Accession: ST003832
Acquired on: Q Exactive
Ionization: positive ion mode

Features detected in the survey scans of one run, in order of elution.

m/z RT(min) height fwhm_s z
383.092 6.20 1.3e5 21 -
103.052 6.20 9.3e4 28 -
102.028 6.20 9.3e4 33 -
101.115 6.20 7.2e4 61 -
114.055 6.20 6.3e4 34 -
709.230 6.22 3.1e5 33 1
311.108 6.22 3.1e5 40 -
557.149 6.22 1.1e5 27 -
250.987 6.22 8.8e4 16 -
178.159 6.22 5.4e4 18 -
558.146 6.25 5.1e5 42 -
165.087 6.25 2.1e5 9 -
249.108 6.25 1.1e5 30 -
539.140 6.25 8.0e4 13 -
309.227 6.25 7.4e4 139 -
136.112 6.25 7.2e4 27 -
338.088 6.25 6.2e4 16 -
237.196 6.25 5.7e4 60 -
180.095 6.27 7.9e4 10 -
99.055 6.27 5.8e4 60 -
133.080 6.30 1.5e5 19 -
115.123 6.30 9.5e4 72 -
473.264 6.30 9.1e4 69 -
180.080 6.30 8.9e4 21 -
274.274 6.30 7.6e4 67 -
331.002 6.30 7.3e4 22 -
228.232 6.30 6.9e4 57 -
217.118 6.30 6.8e4 48 -
75.055 6.30 6.4e4 70 -
304.113 6.30 6.3e4 24 -
341.155 6.30 5.9e4 25 -
275.073 6.30 5.8e4 43 -
160.097 6.30 5.6e4 34 -
83.085 6.30 5.0e4 25 -
721.505 6.30 4.9e4 10 -
287.087 6.30 4.8e4 13 -
232.081 6.32 4.3e5 28 -
358.196 6.32 1.1e5 43 -
531.167 6.35 1.3e5 13 -
274.066 6.35 6.1e4 21 -
515.079 6.37 1.2e5 92 -
498.126 6.40 5.5e5 60 1
101.060 6.40 8.9e4 61 -
326.108 6.40 8.6e4 85 -
142.050 6.40 6.2e4 48 -
193.143 6.40 6.1e4 99 -
476.089 6.40 5.6e4 12 -
170.118 6.40 5.5e4 28 -
118.123 6.40 5.0e4 12 -
412.107 6.42 2.7e5 58 -
438.123 6.42 1.2e5 31 -
497.143 6.42 8.7e4 27 -
336.109 6.42 6.1e4 12 -
126.055 6.42 5.7e4 33 -
408.113 6.45 5.0e5 61 -
90.091 6.45 1.4e5 52 -
331.153 6.45 1.0e5 37 -
128.071 6.45 9.0e4 19 -
383.118 6.45 6.8e4 24 -
262.103 6.45 5.6e4 27 -
260.076 6.45 5.3e4 35 -
154.050 6.45 5.0e4 13 -
528.136 6.45 5.0e4 30 -
155.048 6.47 3.5e5 15 -
153.054 6.47 2.4e5 16 -
319.065 6.47 1.1e5 42 -
394.097 6.47 8.8e4 42 -
460.073 6.47 6.7e4 25 -
342.102 6.47 5.9e4 29 -
477.044 6.47 5.3e4 10 -
113.107 6.50 1.1e5 27 -
198.160 6.50 5.9e4 14 -
587.221 6.52 1.7e5 31 -
434.091 6.52 1.2e5 25 -
290.058 6.52 9.9e4 40 -
343.063 6.52 5.7e4 25 -
126.066 6.52 5.3e4 42 -
128.034 6.55 9.2e4 34 -
180.050 6.55 6.9e4 15 -
146.045 6.60 3.6e5 20 -
236.076 6.60 1.1e5 74 -
189.051 6.60 1.0e5 23 -
308.108 6.60 7.3e4 23 -
295.113 6.60 6.0e4 11 -
233.046 6.60 5.8e4 32 -
190.035 6.62 1.1e5 41 -
134.081 6.62 7.7e4 21 -
179.126 6.62 7.2e4 26 -
173.165 6.62 6.7e4 15 -
208.045 6.62 5.7e4 47 -
139.098 6.62 5.6e4 33 -
121.084 6.62 5.0e4 17 -
236.064 6.65 8.2e4 17 -
156.066 6.65 6.3e4 35 -
353.117 6.65 6.1e4 43 -
217.107 6.65 5.7e4 15 -
354.102 6.65 5.5e4 23 -
229.154 6.65 5.4e4 31 -
440.083 6.65 5.2e4 26 -
152.043 6.65 5.0e4 21 -
